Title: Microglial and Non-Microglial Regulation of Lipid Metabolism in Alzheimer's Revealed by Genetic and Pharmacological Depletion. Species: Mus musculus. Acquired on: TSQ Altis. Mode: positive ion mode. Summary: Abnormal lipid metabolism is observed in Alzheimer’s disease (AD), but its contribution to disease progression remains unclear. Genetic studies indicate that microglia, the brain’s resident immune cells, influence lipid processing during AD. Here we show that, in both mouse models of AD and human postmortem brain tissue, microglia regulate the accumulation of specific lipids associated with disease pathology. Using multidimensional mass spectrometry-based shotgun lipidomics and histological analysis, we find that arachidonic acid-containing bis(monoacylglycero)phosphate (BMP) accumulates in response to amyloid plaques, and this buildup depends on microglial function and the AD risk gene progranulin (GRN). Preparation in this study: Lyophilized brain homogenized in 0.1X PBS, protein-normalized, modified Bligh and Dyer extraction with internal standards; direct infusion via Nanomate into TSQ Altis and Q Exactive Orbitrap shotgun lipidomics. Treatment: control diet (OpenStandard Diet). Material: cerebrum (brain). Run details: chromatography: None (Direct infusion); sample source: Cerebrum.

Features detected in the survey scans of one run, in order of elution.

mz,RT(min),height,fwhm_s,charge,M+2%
685.9,0.07,1.9e5,7,-,-
910.4,0.07,1.8e5,4,-,-
670.2,0.07,1.8e5,5,-,-
601.6,0.08,3.3e5,5,-,-
630.7,0.08,2.6e5,3,-,-
566.6,0.08,2.4e5,5,-,-
635.0,0.08,1.9e5,8,-,-
916.5,0.08,1.2e5,8,-,-
987.4,0.08,8.5e4,3,-,-
552.4,0.10,2.4e5,5,-,-
576.0,0.10,2.2e5,7,-,-
712.3,0.10,1.9e5,5,-,-
836.6,0.13,6.6e5,13,-,-
760.6,0.15,1.3e7,11,1,26
734.5,0.15,7.0e6,11,1,-
674.4,0.15,4.8e6,10,1,-
728.6,0.17,2.1e5,13,-,-
911.7,0.18,5.9e4,6,-,-
945.7,0.18,5.4e4,6,-,-
971.1,0.18,5.4e4,6,-,-
992.1,0.18,4.5e4,6,-,-
668.0,0.20,8.7e4,9,-,-
664.0,0.20,8.5e4,7,-,-
560.9,0.25,1.1e5,8,-,-
551.1,0.25,1.1e5,4,-,-
938.4,0.25,6.8e4,14,-,-
610.5,0.27,1.7e5,22,-,-
618.9,0.27,1.6e5,10,-,-
710.2,0.27,1.5e5,6,-,-
539.7,0.27,9.5e4,5,-,-
717.1,0.27,9.3e4,7,-,-
928.5,0.27,6.7e4,8,-,-
746.9,0.28,2.7e5,6,-,-
719.0,0.28,1.8e5,11,1,-
626.9,0.28,1.8e5,7,-,-
622.1,0.28,1.5e5,23,-,-
512.0,0.28,1.5e5,9,-,-
863.4,0.28,1.3e5,17,-,-
619.8,0.28,1.3e5,8,-,-
647.0,0.28,1.2e5,6,-,-
926.6,0.28,1.2e5,13,-,-
959.7,0.28,1.1e5,9,-,-
565.5,0.28,8.8e4,9,-,-
935.3,0.28,8.6e4,4,-,-
659.5,0.30,2.0e5,7,-,-
553.0,0.30,1.9e5,22,-,-
637.6,0.30,1.8e5,11,-,-
934.6,0.30,1.5e5,18,-,-
985.6,0.30,1.4e5,13,-,-
994.6,0.30,1.3e5,16,-,-
536.6,0.30,1.3e5,7,-,-
978.5,0.30,1.3e5,9,-,-
924.4,0.30,1.2e5,15,-,-
925.3,0.30,1.2e5,29,-,-
992.5,0.30,1.2e5,14,-,-
500.4,0.30,1.2e5,34,-,-
931.4,0.30,1.2e5,7,-,-
982.0,0.30,1.1e5,13,-,-
516.5,0.30,1.1e5,9,-,-
955.3,0.30,1.0e5,16,-,-
952.6,0.30,9.9e4,4,-,-
913.7,0.32,2.0e5,10,-,-
618.1,0.32,1.8e5,8,-,-
514.8,0.32,1.7e5,14,-,-
596.9,0.32,1.6e5,25,-,-
637.2,0.32,1.5e5,20,-,-
943.5,0.32,1.4e5,31,-,-
577.7,0.32,1.4e5,12,-,-
715.9,0.32,1.4e5,10,-,-
947.2,0.32,1.2e5,8,-,-
983.7,0.32,1.1e5,12,-,-
691.0,0.33,1.6e5,10,-,-
509.4,0.33,1.6e5,13,-,-
953.6,0.33,1.3e5,6,1,-
533.4,0.33,1.2e5,17,-,-
873.8,0.33,1.2e5,9,-,-
864.7,0.33,1.0e5,8,-,-
633.6,0.35,2.2e5,15,-,-
561.9,0.35,2.0e5,11,-,-
575.0,0.35,1.8e5,16,-,-
563.0,0.35,1.7e5,11,-,-
660.3,0.35,1.7e5,16,-,-
600.1,0.35,1.5e5,9,-,-
884.5,0.35,1.5e5,15,-,-
883.4,0.35,1.5e5,35,-,-
921.4,0.35,1.4e5,13,-,-
704.8,0.35,1.2e5,15,-,-
541.9,0.35,1.1e5,16,-,-
922.0,0.35,1.1e5,17,-,-
869.4,0.35,9.7e4,6,-,-
917.3,0.35,9.3e4,6,-,-
979.8,0.35,8.3e4,14,-,-
709.9,0.37,1.9e5,6,-,-
546.8,0.37,1.7e5,18,-,-
624.9,0.37,1.7e5,5,-,-
508.2,0.37,1.6e5,29,-,-
543.0,0.37,1.6e5,21,-,-
593.8,0.37,1.5e5,13,-,-
658.2,0.37,1.5e5,15,-,-
504.9,0.37,1.5e5,10,-,-
551.4,0.37,1.5e5,6,-,-
702.7,0.37,1.4e5,13,-,-
623.7,0.37,1.4e5,9,-,-
532.7,0.37,1.4e5,9,-,-
865.7,0.37,1.4e5,40,-,-
538.2,0.37,1.3e5,17,-,-
983.1,0.37,1.2e5,13,-,-
925.8,0.37,1.1e5,16,-,-
975.5,0.37,1.0e5,17,-,-
595.0,0.38,1.9e5,6,-,-
928.9,0.38,1.3e5,12,-,-
980.6,0.38,1.2e5,24,-,-
933.1,0.38,1.2e5,10,-,-
956.4,0.38,1.0e5,23,-,-
868.0,0.38,9.6e4,15,-,-
959.4,0.38,9.4e4,4,-,-
677.2,0.40,2.2e5,18,-,-
824.6,0.40,1.7e5,38,-,-
625.7,0.40,1.7e5,20,-,-
618.5,0.40,1.6e5,17,-,-
654.7,0.40,1.6e5,21,-,-
537.6,0.40,1.5e5,8,-,-
907.1,0.40,1.3e5,11,-,-
868.6,0.40,1.2e5,21,-,-
970.6,0.40,1.2e5,12,1,-
937.0,0.40,1.1e5,8,-,-
931.6,0.40,1.1e5,6,-,-
967.9,0.40,9.6e4,16,-,-
997.5,0.40,9.5e4,11,-,-
726.9,0.42,2.1e5,11,-,-
596.0,0.42,1.9e5,25,-,-
673.1,0.42,1.8e5,9,-,-
876.2,0.42,1.8e5,8,1,-
857.5,0.42,1.4e5,16,-,-
552.0,0.42,1.3e5,19,-,-
612.3,0.42,1.3e5,14,-,-
570.1,0.42,1.2e5,13,-,-
563.9,0.42,1.2e5,36,-,-
998.4,0.42,1.1e5,9,-,-
938.2,0.42,1.1e5,12,-,-
978.0,0.42,6.9e4,5,-,-
604.0,0.43,1.9e5,19,-,-
605.1,0.43,1.8e5,10,-,-
825.2,0.43,1.7e5,20,-,-
844.3,0.43,1.6e5,14,-,-
617.0,0.43,1.6e5,7,-,-
535.5,0.43,1.5e5,13,-,-
554.2,0.43,1.4e5,23,-,-
886.3,0.43,1.3e5,31,-,-
628.1,0.43,1.3e5,6,-,-
536.1,0.43,1.3e5,12,-,-
699.1,0.43,1.3e5,21,-,-
965.5,0.43,1.1e5,16,-,-
522.5,0.43,1.1e5,8,-,-
595.4,0.45,1.7e5,18,-,-
653.2,0.45,1.7e5,12,-,-
940.7,0.45,1.4e5,15,1,-
557.1,0.45,1.3e5,15,-,-
516.0,0.45,1.3e5,7,-,-
968.7,0.45,1.3e5,21,-,-
982.7,0.45,1.2e5,39,-,-
945.3,0.45,1.2e5,13,-,-
905.1,0.45,1.2e5,16,-,-
942.6,0.45,1.2e5,24,-,-
963.0,0.45,1.0e5,10,-,-
629.0,0.47,1.6e5,15,-,-
598.0,0.47,1.6e5,15,-,-
663.2,0.47,1.6e5,22,-,-
873.4,0.47,1.5e5,11,-,-
650.2,0.47,1.4e5,14,-,-
538.8,0.47,1.4e5,27,-,-
891.7,0.47,1.4e5,17,-,-
591.0,0.47,1.4e5,26,-,-
720.2,0.47,1.3e5,24,-,-
940.0,0.47,1.3e5,7,-,-
927.6,0.47,1.2e5,24,-,-
641.7,0.47,1.2e5,15,-,-
943.9,0.47,1.2e5,24,-,-
512.1,0.47,1.1e5,5,-,-
936.0,0.47,1.1e5,25,-,-
643.2,0.47,1.1e5,4,-,-
995.2,0.47,1.0e5,31,-,-
952.9,0.47,9.4e4,18,-,-
583.5,0.48,1.9e5,15,-,-
569.1,0.48,1.8e5,6,-,-
669.7,0.48,1.6e5,12,-,-
773.0,0.48,1.6e5,13,-,-
631.2,0.48,1.6e5,14,-,-
700.8,0.48,1.5e5,10,-,-
691.9,0.48,1.5e5,11,-,-
871.8,0.48,1.4e5,13,-,-
607.0,0.48,1.4e5,7,-,-
944.5,0.48,1.3e5,32,-,-
895.7,0.48,1.2e5,19,-,-
973.5,0.48,1.1e5,32,-,-
974.3,0.48,1.1e5,18,-,-
994.2,0.48,8.2e4,13,-,-
708.7,0.50,2.1e5,30,-,-
722.0,0.50,1.6e5,9,-,-
644.5,0.50,1.5e5,22,-,-
528.3,0.50,1.4e5,28,-,-
859.6,0.50,1.3e5,42,-,-
949.5,0.50,1.3e5,28,-,-
529.7,0.50,1.3e5,15,-,-
911.4,0.50,1.2e5,17,-,-
959.6,0.50,1.2e5,12,-,-
920.1,0.50,1.1e5,16,-,-
513.8,0.50,1.0e5,30,-,-
582.7,0.52,1.8e5,10,-,-
621.6,0.52,1.6e5,14,-,-
632.3,0.52,1.6e5,13,-,-
640.8,0.52,1.6e5,14,-,-
602.7,0.52,1.4e5,13,-,-
559.9,0.52,1.4e5,20,-,-
601.2,0.52,1.3e5,17,-,-
512.8,0.52,1.2e5,9,-,-
932.8,0.52,1.1e5,15,-,-
966.0,0.52,1.1e5,18,-,-
855.9,0.52,1.1e5,9,-,-
660.7,0.52,1.0e5,6,-,-
937.5,0.52,9.7e4,6,-,-
931.2,0.52,9.5e4,4,-,-
892.1,0.52,8.7e4,4,-,-
713.2,0.53,1.7e5,22,-,-
598.4,0.53,1.5e5,25,-,-
703.0,0.53,1.4e5,13,-,-
662.1,0.53,1.3e5,5,-,-
664.0,0.53,1.2e5,28,-,-
625.7,0.53,1.2e5,6,-,-
894.0,0.53,1.2e5,18,1,-
996.5,0.53,1.1e5,27,-,-
544.8,0.53,1.1e5,9,-,-
556.8,0.53,1.1e5,24,-,-
944.9,0.53,9.7e4,8,-,-
704.9,0.55,1.8e5,6,-,-
830.4,0.55,1.7e5,11,-,-
880.4,0.55,1.6e5,11,-,-
638.0,0.55,1.4e5,27,-,-
884.1,0.55,1.3e5,6,-,-
606.0,0.55,1.3e5,18,-,-
951.6,0.55,1.2e5,9,-,-
947.8,0.55,1.2e5,9,-,-
907.9,0.55,1.0e5,18,-,-
986.2,0.55,9.6e4,40,-,-
981.4,0.55,9.3e4,18,-,-
778.9,0.57,2.3e5,7,-,-
801.1,0.57,1.7e5,16,-,-
551.1,0.57,1.7e5,13,-,-
615.8,0.57,1.6e5,11,-,-
871.5,0.57,1.4e5,15,-,-
562.0,0.57,1.3e5,23,-,-
659.0,0.57,1.3e5,25,-,-
534.9,0.57,1.3e5,13,-,-
627.8,0.57,1.3e5,12,-,-
578.3,0.57,1.2e5,45,-,-
964.6,0.57,1.2e5,36,-,-
957.1,0.57,1.2e5,15,-,-
592.3,0.57,1.1e5,8,-,-
983.6,0.57,1.1e5,14,1,-
655.7,0.57,1.0e5,12,-,-
652.7,0.57,8.4e4,16,-,-
963.5,0.57,6.4e4,8,-,-
752.2,0.58,2.6e5,5,-,-
574.8,0.58,1.7e5,10,-,-
508.9,0.58,1.5e5,10,-,-
609.7,0.58,1.3e5,15,-,-
872.8,0.58,1.3e5,5,-,-
618.9,0.58,1.3e5,17,-,-
948.4,0.58,1.2e5,20,-,-
889.9,0.58,1.2e5,6,-,-
878.9,0.58,1.2e5,7,-,-
994.6,0.58,1.1e5,6,-,-
542.4,0.58,1.0e5,17,-,-
930.7,0.58,9.8e4,6,-,-
511.8,0.58,9.0e4,7,-,-
975.8,0.58,8.4e4,10,-,-
780.4,0.60,4.9e5,8,-,-
778.3,0.60,2.8e5,12,-,-
654.2,0.60,1.6e5,11,-,-
856.3,0.60,1.6e5,13,-,-
935.7,0.60,1.4e5,24,-,-
829.0,0.60,1.4e5,15,-,-
626.0,0.60,1.3e5,7,-,-
538.3,0.60,1.3e5,13,-,-
595.7,0.60,1.3e5,12,-,-
702.6,0.60,1.3e5,18,-,-
619.9,0.60,1.2e5,21,-,-
920.7,0.60,1.2e5,40,-,-
977.6,0.60,1.2e5,17,-,-
924.6,0.60,1.1e5,21,-,-
636.1,0.60,1.1e5,13,-,-
608.7,0.60,1.1e5,31,-,-
939.6,0.60,1.1e5,27,-,-
976.7,0.60,1.1e5,14,-,-
954.5,0.60,1.0e5,27,-,-
988.9,0.60,8.9e4,15,-,-
726.0,0.62,1.8e5,10,-,-
656.6,0.62,1.5e5,24,-,-
614.8,0.62,1.4e5,4,-,-
907.5,0.62,1.3e5,27,-,-
620.4,0.62,1.1e5,18,-,-
902.7,0.62,1.1e5,7,-,-
888.2,0.62,9.3e4,12,-,-
887.7,0.63,1.4e5,42,-,-
687.9,0.63,1.4e5,12,-,-
646.3,0.63,1.4e5,10,-,-
950.1,0.63,1.3e5,19,-,-
979.5,0.63,1.3e5,12,-,-
987.2,0.63,1.1e5,8,-,-
962.8,0.63,1.1e5,5,1,-
918.9,0.63,9.9e4,21,-,-
513.1,0.63,8.4e4,8,-,-
647.9,0.65,1.2e5,14,-,-
932.1,0.65,1.2e5,13,-,-
590.2,0.65,1.2e5,11,-,-
559.5,0.65,1.1e5,10,-,-
521.3,0.65,9.5e4,10,-,-
666.3,0.65,8.9e4,14,-,-
615.4,0.67,1.5e5,6,-,-
627.4,0.67,1.4e5,13,-,-
659.6,0.67,1.3e5,4,-,-
862.7,0.67,1.3e5,32,-,-
880.9,0.67,1.3e5,11,-,-
554.3,0.67,1.3e5,16,-,-
984.3,0.67,1.3e5,19,-,-
854.0,0.67,1.3e5,18,-,-
611.8,0.67,1.2e5,16,-,-
937.2,0.67,1.1e5,8,-,-
967.5,0.67,1.1e5,16,-,-
910.5,0.67,1.1e5,10,-,-
928.8,0.67,8.8e4,4,-,-
826.8,0.68,1.9e5,10,-,-
732.1,0.68,1.7e5,13,-,-
598.9,0.68,1.4e5,7,-,-
860.1,0.68,1.4e5,26,-,-
900.5,0.68,1.3e5,30,-,-
916.2,0.68,1.2e5,21,-,-
565.5,0.68,1.2e5,14,-,-
637.5,0.68,1.2e5,7,-,-
970.2,0.68,1.0e5,18,-,-
935.3,0.68,9.7e4,5,-,-
578.6,0.68,9.0e4,7,-,-
777.8,0.70,2.9e5,7,-,-
941.3,0.70,1.1e5,17,-,-
958.0,0.70,9.8e4,12,-,-
974.7,0.70,9.8e4,21,-,-
539.2,0.70,9.6e4,8,-,-
982.2,0.70,8.6e4,15,-,-
505.9,0.70,7.3e4,9,-,-
653.5,0.72,2.0e5,29,-,-
631.3,0.72,1.6e5,7,-,-
702.2,0.72,1.4e5,14,-,-
930.4,0.72,1.3e5,16,-,-
955.0,0.72,1.3e5,20,-,-
868.0,0.72,1.2e5,8,-,-
971.4,0.72,1.2e5,16,-,-
547.9,0.72,1.2e5,16,-,-
873.6,0.72,1.2e5,25,-,-
610.6,0.72,1.1e5,8,-,-
613.9,0.72,1.0e5,11,-,-
542.9,0.72,1.0e5,12,-,-
891.2,0.72,1.0e5,12,-,-
978.0,0.72,8.0e4,5,-,-
977.1,0.72,8.0e4,10,-,-
586.1,0.73,2.2e5,8,-,-
678.8,0.73,1.4e5,19,-,-
707.9,0.73,1.4e5,13,-,-
827.3,0.73,1.3e5,7,-,-
640.4,0.73,1.2e5,5,-,-
905.8,0.73,1.0e5,16,-,-
956.5,0.73,1.0e5,15,-,-
523.3,0.73,9.5e4,7,-,-
753.3,0.75,3.1e5,11,-,-
674.1,0.75,2.7e5,12,-,-
700.7,0.75,1.7e5,7,-,-
715.8,0.75,1.3e5,27,-,-
665.0,0.75,1.3e5,14,-,-
901.9,0.75,1.2e5,21,-,-
603.1,0.75,1.2e5,23,-,-
866.2,0.75,1.2e5,14,-,-
656.2,0.75,1.2e5,24,-,-
622.0,0.75,1.2e5,6,-,-
885.9,0.75,1.1e5,9,-,-
574.1,0.75,1.1e5,11,-,-
888.1,0.75,1.0e5,10,-,-
971.0,0.75,1.0e5,25,-,-
983.8,0.75,8.5e4,5,-,-
991.9,0.75,6.9e4,9,-,-
722.7,0.77,2.5e5,6,-,-
674.8,0.77,1.7e5,12,-,-
884.1,0.77,1.3e5,8,-,-
644.2,0.77,1.2e5,7,-,-
996.9,0.77,1.2e5,11,-,-
639.6,0.77,1.1e5,11,-,-
869.9,0.77,1.0e5,9,-,-
512.9,0.77,1.0e5,9,-,-
592.3,0.77,9.1e4,6,-,-
511.9,0.77,9.0e4,16,-,-
830.1,0.78,1.7e5,11,-,-
912.1,0.78,1.6e5,22,-,-
